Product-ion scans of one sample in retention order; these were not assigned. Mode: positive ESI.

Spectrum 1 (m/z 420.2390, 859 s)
124.021=21
129.988=14
135.004=14
150.134=13
158.962=15
166.983=28
167.993=100
169.989=20
196.118=16
216.060=13
216.921=25
217.106=13
226.948=14
254.994=20
286.945=13
287.232=15
321.156=19
353.264=13
405.345=13
417.396=19
418.409=15
420.237=100

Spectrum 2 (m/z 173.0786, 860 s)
131.104=8
134.095=10
135.105=9
145.082=11
146.085=11
158.097=9
159.102=8
160.096=6
161.121=7
173.077=100

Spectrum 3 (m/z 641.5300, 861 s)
129.983=15
136.111=22
150.125=37
151.131=16
167.989=16
173.076=18
200.188=17
200.950=17
283.267=16
338.338=33
362.936=15
471.496=15
597.467=23
599.471=39
611.490=14
638.563=33
638.673=15
639.404=16
639.452=17
639.509=17
639.562=21
641.528=100

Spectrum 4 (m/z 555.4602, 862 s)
133.101=7
165.069=5
175.028=6
200.183=5
217.100=8
226.955=10
250.880=8
254.153=5
254.282=7
257.080=5
268.296=6
304.223=6
372.895=5
464.311=5
490.416=5
507.280=6
534.561=5
552.558=9
553.284=6
553.393=12
553.545=12
555.458=100

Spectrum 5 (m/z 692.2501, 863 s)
150.128=71
156.139=32
172.115=29
175.139=19
178.064=21
212.107=28
213.110=18
216.926=22
226.951=76
285.024=17
336.147=19
336.922=20
340.268=19
345.104=19
362.924=18
370.129=48
372.122=24
403.167=20
688.682=36
689.566=23
690.694=28
692.253=100

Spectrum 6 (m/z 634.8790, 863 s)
129.075=13
135.105=17
150.127=100
152.131=13
158.964=46
172.116=12
206.051=12
226.950=48
319.176=13
328.892=11
348.066=12
362.928=44
398.248=42
430.919=32
463.445=13
467.542=13
596.489=12
631.265=13
632.464=21
632.549=29
632.570=37
632.614=14

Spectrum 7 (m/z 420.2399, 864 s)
95.086=3
118.069=3
121.097=3
123.113=4
135.002=3
158.964=3
166.985=8
167.993=68
168.993=11
169.985=6
170.009=3
187.145=3
216.921=11
226.951=4
241.197=3
252.183=3
309.228=4
403.329=3
418.257=4
418.316=3
418.397=3
420.240=100

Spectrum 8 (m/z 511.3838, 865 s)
90.973=9
97.106=11
143.079=11
167.994=12
212.109=11
236.001=10
252.262=11
254.248=19
255.251=10
262.163=12
269.258=13
273.236=11
283.256=10
465.307=11
465.417=15
469.344=15
471.097=21
471.364=15
508.392=10
508.578=100
509.479=12
509.585=91

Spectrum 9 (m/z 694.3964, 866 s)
150.126=100
151.127=18
173.076=23
218.119=18
218.913=21
226.950=25
272.173=17
420.887=41
435.325=35
457.306=29
458.308=20
492.888=16
586.470=14
606.153=14
650.226=14
690.692=17
691.464=23
691.514=27
691.787=23
692.234=22
692.792=17
694.396=57

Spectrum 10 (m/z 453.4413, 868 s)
111.042=10
159.967=9
178.907=10
184.169=9
184.976=11
196.207=10
212.199=31
213.199=13
240.229=24
241.232=17
242.249=13
257.215=12
260.940=10
268.263=22
269.258=11
284.144=10
315.178=12
411.356=12
412.981=11
413.199=10
451.386=11
453.440=100

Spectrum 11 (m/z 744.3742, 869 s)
117.053=14
136.115=13
150.126=83
151.126=11
161.129=11
172.116=20
200.953=17
212.104=21
223.056=14
226.949=22
294.930=12
314.070=13
322.331=12
352.176=25
362.921=11
384.145=64
385.140=12
537.915=14
672.628=18
740.700=14
741.504=11
744.374=100

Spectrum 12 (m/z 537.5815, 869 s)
161.100=8
200.955=11
230.929=8
240.237=9
256.264=11
265.965=11
269.203=10
270.303=9
282.318=9
284.298=40
285.300=13
336.921=21
340.356=8
354.362=11
465.526=8
495.365=12
496.375=8
497.368=13
534.411=9
534.480=17
535.611=8
537.580=100

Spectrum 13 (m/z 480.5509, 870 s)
116.045=4
123.082=4
128.145=4
178.051=4
227.158=4
242.283=4
243.283=4
256.303=4
270.320=5
296.251=4
313.305=4
384.058=4
430.939=4
434.309=3
439.133=7
439.354=3
441.304=3
464.102=3
464.513=3
478.223=3
478.440=3
480.549=100

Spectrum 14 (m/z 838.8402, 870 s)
134.102=16
150.128=63
151.131=26
158.963=33
164.155=15
185.993=15
216.913=17
226.953=100
270.979=19
336.932=20
362.925=28
430.907=32
566.866=24
566.899=29
634.874=18
702.867=31
703.862=16
731.655=14
767.607=16
770.868=17
835.649=24
836.711=16

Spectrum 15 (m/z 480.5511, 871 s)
116.050=3
211.010=3
216.929=3
226.257=3
226.959=6
229.272=6
240.268=3
254.271=3
256.265=3
256.309=4
257.292=3
270.285=3
270.318=3
282.316=3
309.125=3
364.885=3
435.377=3
437.381=4
441.302=3
443.328=3
478.432=4
480.550=100

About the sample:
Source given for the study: mixed oral bacterial isolates
Mass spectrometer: maXis
This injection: material: biofilm extract
Title: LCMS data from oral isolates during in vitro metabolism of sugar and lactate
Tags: oral bacteria
